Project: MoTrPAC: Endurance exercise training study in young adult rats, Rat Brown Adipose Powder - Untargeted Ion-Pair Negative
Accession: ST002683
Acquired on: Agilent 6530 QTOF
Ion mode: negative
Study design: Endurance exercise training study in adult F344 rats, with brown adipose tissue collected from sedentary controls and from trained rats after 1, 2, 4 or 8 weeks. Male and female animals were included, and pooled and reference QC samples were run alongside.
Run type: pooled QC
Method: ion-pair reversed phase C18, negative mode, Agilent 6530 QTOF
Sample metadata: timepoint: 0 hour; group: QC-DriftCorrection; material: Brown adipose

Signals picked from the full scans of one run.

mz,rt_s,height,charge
312.050,108,4.2e3,-
552.042,108,3.6e3,-
490.010,108,3.3e3,-
483.082,108,2.7e3,-
566.095,108,2.5e3,-
393.049,108,2.5e3,-
491.017,108,2.4e3,-
523.978,108,2.4e3,-
486.012,108,2.2e3,-
488.012,109,6.0e3,-
559.068,109,4.7e3,-
481.994,109,4.1e3,-
401.079,109,3.9e3,-
263.985,109,3.7e3,-
408.005,109,3.7e3,-
413.035,109,3.6e3,-
495.037,109,3.5e3,1
464.019,109,3.4e3,-
646.001,109,3.3e3,-
484.091,109,2.5e3,-
565.992,109,2.4e3,-
628.027,109,2.2e3,-
659.043,109,2.2e3,-
233.022,110,5.9e3,-
394.052,110,3.5e3,-
206.010,110,3.1e3,-
577.040,110,3.0e3,1
546.025,110,2.7e3,-
553.049,110,2.7e3,-
483.987,110,2.7e3,-
568.013,110,2.2e3,-
570.013,111,4.0e3,1
563.997,111,3.8e3,-
492.945,111,2.7e3,-
517.957,111,2.4e3,-
512.025,111,2.2e3,-
146.966,112,6.2e3,-
340.995,112,2.5e3,-
218.007,113,3.2e3,-
143.992,114,5.6e3,-
352.950,114,2.3e3,-
463.012,115,1.2e4,-
236.972,115,8.8e3,-
400.979,115,5.3e3,-
505.000,115,2.8e3,-
235.979,115,2.6e3,-
550.893,115,2.5e3,-
392.965,116,6.9e3,-
374.927,116,2.7e3,-
410.941,117,2.9e3,-
632.957,117,2.5e3,-
510.935,118,3.4e3,-
232.870,118,2.7e3,-
210.923,118,2.2e3,-
480.985,119,9.9e3,1
562.987,119,4.3e3,-
450.920,119,2.4e3,-
498.981,120,4.8e3,-
574.952,120,4.6e3,-
656.954,120,3.9e3,1
714.960,120,3.4e3,-
640.970,120,3.2e3,1
614.925,120,3.0e3,-
223.020,120,2.7e3,-
446.004,120,2.6e3,-
475.970,120,2.4e3,-
554.980,120,2.3e3,-
627.018,120,2.2e3,-
436.946,120,2.2e3,-
538.999,121,7.5e3,-
316.979,121,7.3e3,-
414.976,121,5.2e3,-
558.967,121,5.0e3,1
621.000,121,4.7e3,-
305.023,121,4.3e3,-
492.956,121,4.0e3,-
334.974,121,3.4e3,-
534.924,121,2.7e3,-
494.940,121,2.7e3,-
518.951,121,2.7e3,-
410.947,121,2.6e3,-
654.951,121,2.4e3,-
514.952,121,2.2e3,-
452.920,121,2.2e3,-
398.982,122,1.1e4,1
374.993,122,1.0e4,-
397.004,122,7.5e3,1
250.973,122,5.7e3,-
545.015,122,4.4e3,-
572.963,122,4.0e3,1
476.966,122,4.0e3,-
321.018,122,4.0e3,-
482.983,122,3.9e3,-
496.973,122,3.4e3,-
592.939,122,3.1e3,1
598.958,122,3.0e3,-
560.990,122,2.9e3,-
252.968,122,2.8e3,-
616.929,122,2.7e3,-
674.938,122,2.6e3,1
220.009,122,2.4e3,-
578.961,122,2.4e3,-
135.032,123,1.1e4,-
474.968,123,9.7e3,-
1062.017,123,8.1e3,-
1035.934,123,7.5e3,-
1079.939,123,6.5e3,-
638.973,123,5.7e3,-
416.976,123,5.4e3,-
332.975,123,5.3e3,-
315.002,123,4.3e3,-
422.998,123,4.0e3,-
580.982,123,3.5e3,-
232.999,123,3.1e3,-
394.963,123,3.1e3,-
672.944,123,2.5e3,-
514.965,123,2.3e3,-
732.930,123,2.2e3,-
508.938,123,2.2e3,-
556.971,124,8.8e3,1
456.997,124,8.1e3,-
387.028,124,4.5e3,-
490.964,124,3.9e3,1
434.952,124,3.7e3,-
293.020,124,3.7e3,-
576.943,124,3.5e3,1
318.976,124,3.3e3,-
532.927,124,3.0e3,-
720.975,124,2.9e3,-
293.049,124,2.9e3,-
296.901,124,2.7e3,-
378.905,124,2.3e3,-
550.954,124,2.3e3,-
636.980,124,2.2e3,-
512.936,124,2.2e3,-
516.954,125,4.6e3,-
703.002,125,2.5e3,-
219.977,125,2.2e3,-
256.094,126,2.2e3,-
378.011,127,4.2e3,-
442.042,127,3.8e3,-
430.970,127,2.2e3,-
338.057,128,1.0e4,1
262.070,128,7.8e3,-
420.058,128,6.7e3,-
356.029,128,4.2e3,-
460.012,128,3.8e3,-
344.072,128,2.9e3,-
438.029,128,2.7e3,-
502.059,128,2.4e3,-
284.051,128,2.2e3,-
296.008,129,2.6e3,-
354.083,130,5.6e3,-
392.151,130,3.7e3,-
509.104,130,3.0e3,-
497.150,130,2.9e3,-
473.058,130,2.6e3,-
511.101,130,2.3e3,-
189.097,131,7.1e3,-
339.163,131,6.8e3,-
427.101,131,5.9e3,-
491.133,131,5.9e3,1
405.105,131,3.3e3,-
342.173,131,3.3e3,-
384.133,131,3.2e3,-
250.952,131,2.6e3,-
449.082,131,2.4e3,-
202.048,131,2.3e3,-
611.147,131,2.3e3,-
715.281,131,2.2e3,-
409.129,132,9.9e3,1
486.221,132,9.7e3,1
562.205,132,6.7e3,-
536.210,132,4.6e3,1
568.224,132,4.4e3,-
683.265,132,4.1e3,-
500.170,132,3.3e3,-
361.142,132,2.9e3,-
733.245,132,2.9e3,-
651.250,132,2.8e3,-
131.091,132,2.7e3,-
507.160,132,2.7e3,-
520.154,132,2.6e3,-
620.119,132,2.5e3,1
548.153,132,2.5e3,-
551.139,132,2.4e3,-
573.134,132,2.3e3,-
598.139,132,2.2e3,-
504.195,132,2.2e3,-
480.202,133,9.7e3,1
436.242,133,9.4e3,1
304.102,133,9.0e3,-
289.184,133,8.3e3,-
430.223,133,8.1e3,-
415.147,133,7.0e3,1
498.174,133,5.3e3,-
633.279,133,4.6e3,1
492.240,133,3.2e3,-
689.282,133,3.2e3,-
451.164,133,3.0e3,-
